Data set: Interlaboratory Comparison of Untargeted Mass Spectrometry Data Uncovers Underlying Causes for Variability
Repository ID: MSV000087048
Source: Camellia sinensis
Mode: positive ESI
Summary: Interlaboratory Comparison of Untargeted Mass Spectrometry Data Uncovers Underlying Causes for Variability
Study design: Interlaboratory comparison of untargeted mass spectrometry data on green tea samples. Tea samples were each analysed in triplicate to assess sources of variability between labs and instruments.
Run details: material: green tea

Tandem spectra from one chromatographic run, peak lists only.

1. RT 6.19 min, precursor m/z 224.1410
165.0556 100
93.0697 34
121.0657 29
166.0583 12
79.0538 7
101.9509 7
119.0509 5
100.1103 5
137.9627 4
94.0759 3

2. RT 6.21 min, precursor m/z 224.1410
165.0556 100
93.0705 35
121.0655 25
166.0591 8
79.0546 7
101.9512 7
102.9264 4
119.0500 3
60.0807 3
138.9721 3

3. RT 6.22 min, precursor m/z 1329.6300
625.1583 100
727.4252 53
728.4163 48
1233.4899 15
419.3324 10
626.1593 8
1099.4368 8
729.4401 8
1232.4819 7
1307.9528 7

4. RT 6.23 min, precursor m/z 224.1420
165.0556 100
93.0705 32
121.0661 27
166.0581 13
79.0550 10
101.9501 6
119.0513 4
122.0680 4
60.0801 4
102.9246 3

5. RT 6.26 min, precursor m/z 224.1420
165.0559 100
93.0710 35
121.0660 24
79.0558 9
166.0582 7
101.9501 7
119.0505 5
58.0672 4
137.9658 4
99.9707 4

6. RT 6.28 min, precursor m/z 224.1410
165.0558 100
121.0656 33
93.0710 30
101.9506 13
166.0589 9
79.0553 6
119.0512 6
100.1129 5
91.0546 3
99.9694 3

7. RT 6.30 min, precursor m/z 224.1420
165.0555 100
93.0708 40
121.0651 34
101.9501 7
79.0547 7
166.0586 7
138.9747 4
100.1115 4
91.0526 4
119.0495 4

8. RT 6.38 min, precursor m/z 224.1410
165.0558 100
93.0710 41
121.0651 34
166.0571 15
79.0533 9
101.9507 8
58.0656 5
119.0493 4
91.0547 4
137.9660 4

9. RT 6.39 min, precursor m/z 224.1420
165.0558 100
93.0698 31
121.0660 29
101.9496 11
166.0596 10
79.0558 9
119.0487 8
100.1123 5
141.9312 5
137.9633 4

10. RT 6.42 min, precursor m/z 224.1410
165.0558 100
93.0712 34
121.0662 28
166.0583 16
79.0564 10
101.9515 10
119.0514 6
100.1129 5
182.9597 5
102.9250 4

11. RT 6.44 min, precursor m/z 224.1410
165.0560 100
121.0649 35
93.0704 34
166.0590 14
101.9515 10
79.0564 10
100.1128 7
186.1890 4
119.0460 4
182.9616 4

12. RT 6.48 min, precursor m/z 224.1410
165.0547 100
93.0702 41
121.0653 33
101.9514 12
166.0582 10
79.0556 6
119.0505 4
182.9641 4
143.1197 3
91.0555 3

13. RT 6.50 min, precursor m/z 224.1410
165.0550 100
93.0704 35
121.0650 28
166.0586 10
79.0543 7
101.9505 5
119.0506 4
100.1120 4
122.0711 3
91.0551 3

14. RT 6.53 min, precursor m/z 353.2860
261.2214 100
262.2260 26
243.2108 23
109.1018 14
159.1189 13
173.1353 12
121.1021 11
149.1325 11
135.1182 11
95.0866 10

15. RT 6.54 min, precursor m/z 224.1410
165.0553 100
93.0703 32
121.0655 30
166.0588 12
79.0543 9
101.9492 9
182.9618 5
119.0501 4
58.0650 3
100.1138 3

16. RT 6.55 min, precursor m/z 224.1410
165.0558 100
93.0698 33
121.0648 29
79.0556 9
101.9502 9
166.0594 8
119.0501 6
58.0650 5
122.0667 4
94.0757 3

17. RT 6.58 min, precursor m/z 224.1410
165.0551 100
93.0705 37
121.0656 27
166.0587 11
79.0540 10
101.9504 8
94.0729 5
58.0653 5
119.0489 5
182.9624 5

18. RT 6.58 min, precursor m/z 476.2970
335.2573 100
336.2600 21
304.2628 12
336.2761 8
458.2650 8
337.2626 6
415.2214 3
95.0857 3
261.2251 3
173.0172 3

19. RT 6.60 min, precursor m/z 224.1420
165.0557 100
93.0704 33
121.0648 28
101.9510 10
166.0593 10
79.0556 6
119.0484 6
94.0737 5
100.1129 4
58.0649 4

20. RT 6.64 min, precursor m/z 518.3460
184.0736 100
104.1076 57
500.3135 19
335.2587 9
185.0764 7
105.1117 4
258.1115 4
501.3056 3
501.3298 3
419.3376 2

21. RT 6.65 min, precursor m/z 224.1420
165.0549 100
93.0696 31
121.0652 29
166.0589 9
101.9513 8
94.0728 6
100.1114 5
79.0550 4
102.9269 4
60.0813 3

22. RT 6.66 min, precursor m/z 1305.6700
339.0923 100
585.3930 97
437.3420 92
507.3821 49
163.0619 44
407.3301 39
295.1023 37
309.0817 32
419.3231 32
567.3785 32

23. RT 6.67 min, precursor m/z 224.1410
165.0550 100
93.0708 32
121.0660 25
166.0574 8
101.9509 8
79.0563 7
100.1154 5
182.9633 4
58.0647 4
138.9676 3

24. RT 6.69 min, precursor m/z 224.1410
165.0553 100
93.0709 33
121.0656 28
166.0586 10
101.9514 9
79.0545 7
119.0509 6
102.9259 5
100.1127 4
141.9374 3

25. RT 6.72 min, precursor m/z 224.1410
165.0547 100
121.0661 38
93.0706 33
166.0610 11
79.0548 8
101.9495 7
119.0509 5
100.1118 3
58.0655 3
138.9712 3

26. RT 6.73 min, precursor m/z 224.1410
165.0550 100
121.0659 33
93.0702 31
79.0552 10
166.0574 6
119.0492 6
58.0646 5
100.1124 5
129.9324 4
182.9639 4

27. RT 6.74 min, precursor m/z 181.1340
98.9617 100
98.9853 100
100.9576 45
111.0445 39
125.0606 30
163.1134 28
135.1172 20
139.9882 16
145.1030 15
107.0875 11

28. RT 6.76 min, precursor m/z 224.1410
165.0550 100
93.0705 32
121.0656 27
166.0583 13
79.0549 9
101.9492 8
119.0505 6
60.0807 5
102.9239 4
100.1132 3

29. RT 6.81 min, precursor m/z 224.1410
165.0555 100
93.0712 29
121.0661 26
79.0552 10
166.0600 7
101.9501 4
122.0686 4
77.0388 4
99.9726 4
100.1134 4

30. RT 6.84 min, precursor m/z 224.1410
165.0558 100
121.0654 36
93.0702 35
166.0577 10
101.9501 10
79.0544 8
100.1128 6
102.9257 5
119.0487 4
60.0795 4

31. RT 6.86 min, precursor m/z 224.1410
165.0560 100
93.0704 35
121.0653 25
166.0589 11
79.0547 10
101.9496 7
122.0701 5
100.1121 5
141.9362 4
119.0500 4

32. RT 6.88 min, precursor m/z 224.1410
165.0553 100
93.0700 35
121.0656 24
166.0585 10
79.0560 10
101.9500 8
58.0662 5
137.9647 5
100.1154 5
94.0742 3

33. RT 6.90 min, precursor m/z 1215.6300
507.3833 100
508.3866 48
489.3728 36
419.3313 30
407.3306 25
490.3722 19
437.3415 17
537.3896 14
263.0912 13
519.3829 12

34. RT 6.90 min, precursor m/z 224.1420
165.0556 100
121.0656 29
93.0702 26
79.0557 8
166.0594 8
100.1120 6
101.9499 5
94.0717 4
58.0648 4
137.9608 3

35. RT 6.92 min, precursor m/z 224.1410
165.0558 100
93.0699 31
121.0648 26
166.0563 7
100.1139 6
101.9504 6
79.0562 6
119.0510 4
207.0303 4
60.0826 3

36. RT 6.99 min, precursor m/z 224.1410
165.0552 100
121.0648 32
93.0699 27
166.0593 10
101.9504 10
58.0649 5
79.0542 5
91.0542 4
99.9681 4
94.0719 4

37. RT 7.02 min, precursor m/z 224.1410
165.0556 100
121.0657 31
93.0704 19
101.9502 11
166.0567 9
100.1114 7
79.0550 5
137.9645 4
143.1170 4
122.0673 4

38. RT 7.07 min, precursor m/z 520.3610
184.0740 100
104.1076 68
502.3289 29
503.3310 9
185.0772 6
105.1107 4
258.1093 3
337.2734 3
86.0970 2

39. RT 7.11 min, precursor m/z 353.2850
296.2953 100
261.2206 89
95.0845 38
121.1047 30
81.0701 27
119.0548 27
109.0988 26
149.1298 24
282.2776 20
93.0693 20

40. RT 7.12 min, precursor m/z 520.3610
184.0743 100
104.1073 64
502.3300 23
185.0771 6
503.3351 6
337.2744 5
105.1099 4
258.1104 3
86.0966 2
343.1304 2

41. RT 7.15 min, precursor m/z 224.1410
165.0554 100
93.0703 35
121.0670 29
166.0590 15
79.0556 7
100.1154 7
102.9263 7
141.9336 6
101.9513 5
119.0494 5

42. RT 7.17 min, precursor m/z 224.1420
165.0555 100
93.0705 41
121.0665 33
166.0575 12
101.9501 11
79.0539 10
182.9619 5
94.0718 5
141.9343 5
137.9657 4

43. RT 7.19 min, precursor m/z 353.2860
261.2222 100
262.2247 24
243.2112 21
135.1169 13
109.1022 11
121.1017 10
149.1332 10
95.0858 9
173.1337 9
163.1487 9

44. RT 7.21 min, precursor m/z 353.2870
261.2225 100
262.2256 20
243.2113 19
149.1332 12
135.1176 12
173.1343 10
123.1179 9
109.1017 9
163.1491 9
81.0707 8

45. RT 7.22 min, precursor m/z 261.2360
136.9321 100
135.1188 36
243.2101 33
149.1331 31
107.0870 27
121.1012 19
81.0704 14
95.0849 13
133.1061 11
93.0693 10

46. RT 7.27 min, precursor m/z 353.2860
261.2233 100
262.2239 23
119.0488 22
243.2114 20
187.1479 20
296.2967 19
315.2006 18
187.1089 18
81.0713 17
149.1339 17

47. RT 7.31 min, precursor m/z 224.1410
165.0554 100
93.0706 27
121.0661 26
101.9516 11
166.0599 7
100.1142 7
141.9362 6
119.0492 6
102.9280 5
182.9617 5

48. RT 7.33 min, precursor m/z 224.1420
165.0554 100
93.0698 27
121.0660 23
101.9511 9
166.0612 8
79.0560 6
102.9256 5
100.1133 5
141.9367 5
99.9716 4

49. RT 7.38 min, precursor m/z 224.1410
165.0559 100
93.0711 31
121.0662 24
166.0580 12
101.9511 10
79.0554 8
182.9613 4
141.9371 4
60.0796 4
143.9566 4

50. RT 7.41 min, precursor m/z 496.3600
184.0737 100
104.1078 62
478.3303 26
479.3298 7
185.0765 6
105.1103 4
313.2740 3
258.1100 3

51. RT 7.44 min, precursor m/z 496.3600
184.0735 100
104.1076 69
478.3299 31
479.3295 8
185.0740 4
105.1074 3
313.2742 3
357.1450 3

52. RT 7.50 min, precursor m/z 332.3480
240.2687 100
252.8793 49
91.0537 34
241.2715 15
234.8692 10

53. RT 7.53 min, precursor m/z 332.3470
240.2690 100
252.8817 54
91.0544 43
234.8678 19
241.2677 12
249.8834 5
241.2805 5
245.8725 5
254.8755 5

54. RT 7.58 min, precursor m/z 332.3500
240.2682 100
252.8804 74
91.0549 27
234.8702 18
249.8736 9
164.0393 6
245.8750 6
119.0848 5
249.8933 5

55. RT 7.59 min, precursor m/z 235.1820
179.1065 100
195.9307 49
177.9213 22
197.9270 19
154.9049 17
195.0887 17
219.1395 7
138.0669 6
179.9149 6
180.1072 4

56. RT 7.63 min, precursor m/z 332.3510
252.8801 100
240.2698 76
91.0541 28
234.8711 27
241.2718 17
195.1266 12
89.0609 9
250.8795 6
249.8681 6
253.8812 5

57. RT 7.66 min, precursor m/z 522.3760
184.0738 100
104.1078 58
504.3438 29
505.3452 9
185.0767 6
105.1111 4
339.2881 3
506.3524 2
258.1104 2

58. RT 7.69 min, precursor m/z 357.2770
234.9101 100
319.2245 73
236.8528 62

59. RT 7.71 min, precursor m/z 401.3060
283.2627 100
239.2379 45
119.0482 26
359.1616 23
261.0768 23
362.8029 22
71.0509 19
312.0876 19
301.8716 18
226.1870 17

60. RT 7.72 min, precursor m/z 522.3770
184.0744 100
104.1090 34
504.3424 18
504.3621 8
485.3226 7
505.3547 6
111.0422 5
400.4786 5
481.0693 5
187.0891 4

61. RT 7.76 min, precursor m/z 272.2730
255.2346 100
62.0612 79
211.2051 14
95.0839 12
256.2332 12
254.2444 11
254.2594 10
193.9057 10
123.1179 10
234.9061 8

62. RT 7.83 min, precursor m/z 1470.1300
280.1317 100
938.4182 51
281.1363 48
1051.4744 47
427.1977 45
651.4498 42
1358.1774 41
1414.2516 37
1328.3705 30
1150.5565 30

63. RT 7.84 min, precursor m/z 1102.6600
280.1255 100
254.1136 98
335.2605 45
1081.5682 45
668.6480 45
938.4108 43
133.0629 40
1027.5601 38
272.1102 37
938.1590 37

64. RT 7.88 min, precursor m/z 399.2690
199.0736 100
299.1632 58
101.0969 23
83.0863 14
143.0109 13
357.1458 10
200.0770 8
300.1660 7
358.1504 4
57.0695 4

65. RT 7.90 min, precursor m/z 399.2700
199.0739 100
299.1636 56
101.0960 25
357.1477 22
83.0870 15
300.1628 11
143.0131 10
358.1531 9
283.2655 6
243.0984 6

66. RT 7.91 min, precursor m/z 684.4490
184.0744 100
185.0770 7
547.0870 3

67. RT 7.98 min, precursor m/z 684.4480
184.0738 100
185.0769 6
449.1092 4
547.0832 3
332.8810 2
667.5385 2

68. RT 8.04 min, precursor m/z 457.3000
211.1334 100
129.0556 82
229.1438 81
111.0452 35
83.0860 30
339.1803 22
147.0650 16
212.1365 15
439.2693 15
329.2328 14

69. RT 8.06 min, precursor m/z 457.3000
229.1444 100
211.1339 98
129.0547 77
139.0403 40
111.0449 36
83.0867 28
147.0654 18
212.1342 17
439.2656 14
141.0912 14

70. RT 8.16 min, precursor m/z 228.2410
189.9358 100
88.0774 98
102.0929 86
148.9045 57
88.0720 51
190.9345 43
101.9653 32
147.0822 30
111.0820 28
133.0989 24

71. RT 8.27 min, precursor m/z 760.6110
184.0744 100
185.0782 8

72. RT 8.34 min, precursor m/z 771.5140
184.0727 100
195.0037 34
630.5613 15
629.5411 9
577.5125 7

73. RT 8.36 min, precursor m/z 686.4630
184.0736 100
185.0765 5

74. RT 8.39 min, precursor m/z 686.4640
184.0740 100
185.0775 6

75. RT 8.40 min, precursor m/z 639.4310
623.5170 100
133.0839 96
184.0723 44
561.1088 40
177.1161 37
624.5057 36

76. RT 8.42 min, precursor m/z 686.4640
184.0740 100
185.0761 7

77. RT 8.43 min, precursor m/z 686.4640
184.0740 100
185.0784 6

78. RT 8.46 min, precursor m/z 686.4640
184.0740 100
185.0768 7

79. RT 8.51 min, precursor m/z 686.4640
184.0738 100
549.4161 6
185.0744 5
491.1210 4

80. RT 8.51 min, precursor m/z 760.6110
184.0741 100
185.0773 9
719.3340 4

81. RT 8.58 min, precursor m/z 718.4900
184.0740 100
577.5150 11
576.5053 9
185.0773 7
578.5165 2
561.3442 2

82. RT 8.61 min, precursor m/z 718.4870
184.0742 100
576.5087 20
577.5119 18
576.4863 5
185.0767 5
578.5301 4
700.4523 3
561.3298 2

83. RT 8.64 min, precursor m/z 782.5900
184.0738 100
185.0754 7

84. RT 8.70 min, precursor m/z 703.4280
519.2937 100
184.0751 97

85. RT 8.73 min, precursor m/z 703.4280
184.0743 100
425.1761 43
543.3714 35
519.2883 33
687.4050 22

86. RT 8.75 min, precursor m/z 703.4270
184.0733 100
425.1745 73
519.2970 51

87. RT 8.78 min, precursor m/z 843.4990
184.0737 100
425.2151 53
759.4247 12
799.4583 12
812.5422 11
828.5283 11
426.2209 9
794.5365 9
800.4654 6
826.5285 6

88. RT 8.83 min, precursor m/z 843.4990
184.0740 100
812.5451 12
828.5334 10
810.5314 6
577.5191 6
794.5255 6
425.2163 5
185.0787 5
778.5389 4
573.4822 4

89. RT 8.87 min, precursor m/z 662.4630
184.0742 100
185.0779 6

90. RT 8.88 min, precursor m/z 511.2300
339.2908 100
340.2923 34
371.1620 29
372.1682 24
469.3286 12
155.0094 11
95.0797 10
495.3763 9
385.2937 8
373.1698 8

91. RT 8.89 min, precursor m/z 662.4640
184.0742 100
185.0767 7

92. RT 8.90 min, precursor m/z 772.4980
772.4948 100
184.0738 75
613.4481 33
754.4712 19
614.4482 15
631.4537 14
195.0037 14
754.5348 13
277.1819 12
755.5473 8

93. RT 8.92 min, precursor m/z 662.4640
184.0742 100
185.0778 7

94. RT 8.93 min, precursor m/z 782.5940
184.0740 100
185.0779 8

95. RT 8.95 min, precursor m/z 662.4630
184.0739 100
185.0777 8
525.4147 7
371.1591 3

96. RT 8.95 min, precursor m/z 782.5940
184.0740 100
185.0785 7

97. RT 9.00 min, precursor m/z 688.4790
184.0735 100
531.4011 6
185.0741 4
532.4084 4

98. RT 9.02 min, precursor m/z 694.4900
184.0740 100
185.0778 6
537.3405 2

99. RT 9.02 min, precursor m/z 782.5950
184.0737 100
185.0773 7
723.4991 2

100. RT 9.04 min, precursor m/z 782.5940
184.0739 100
185.0764 7

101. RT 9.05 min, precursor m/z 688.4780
184.0738 100
185.0764 6

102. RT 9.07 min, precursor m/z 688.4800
184.0740 100
185.0765 7

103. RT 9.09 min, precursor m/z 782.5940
184.0741 100
185.0764 6

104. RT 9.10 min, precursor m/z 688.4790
184.0741 100
185.0788 5
551.4258 2

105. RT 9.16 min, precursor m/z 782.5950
184.0744 100
185.0775 7

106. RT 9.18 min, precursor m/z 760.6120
184.0741 100
185.0773 7

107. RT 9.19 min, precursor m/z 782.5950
184.0746 100
185.0779 6
643.4553 5
611.4299 5
644.4612 2

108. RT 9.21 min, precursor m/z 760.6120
184.0746 100
185.0775 9

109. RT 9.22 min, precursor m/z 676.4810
184.0743 100
185.0777 6
385.1779 3

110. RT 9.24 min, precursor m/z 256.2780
88.0744 100
136.9333 89
116.1054 86
102.0912 82
175.1463 76
85.1013 76
109.1023 72
57.0704 48
83.0859 45
231.1071 42

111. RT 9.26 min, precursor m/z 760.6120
184.0740 100
185.0770 8

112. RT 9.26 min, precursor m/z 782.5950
184.0741 100
185.0767 6

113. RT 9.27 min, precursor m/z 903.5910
625.2657 100
885.5522 60
626.2686 43
886.5497 40
607.2585 24
575.2647 22
887.5556 14
565.2444 14
661.3046 13
806.5637 12

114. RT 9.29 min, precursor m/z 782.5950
184.0744 100
185.0776 7
723.4935 2

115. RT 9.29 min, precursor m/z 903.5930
625.2634 100
885.5496 74
886.5559 49
626.2695 42
575.2684 39
887.5573 23
607.2545 19
661.3014 15
565.2466 15
806.5629 13

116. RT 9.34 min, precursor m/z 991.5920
973.5453 100
824.4509 86
974.5518 62
864.4803 58
740.3581 46
825.4565 41
865.4773 41
905.4914 28
975.5535 27
741.3579 20

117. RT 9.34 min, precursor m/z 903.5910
625.2643 100
885.5511 56
886.5525 39
626.2668 37
575.2676 24
607.2518 21
887.5539 14
624.2540 12
661.3007 10
884.5430 9

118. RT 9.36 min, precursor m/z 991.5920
864.4826 100
865.4771 74
973.5452 63
905.4866 40
974.5495 38
824.4542 24
866.4745 24
945.5149 22
906.4938 18
863.4715 16
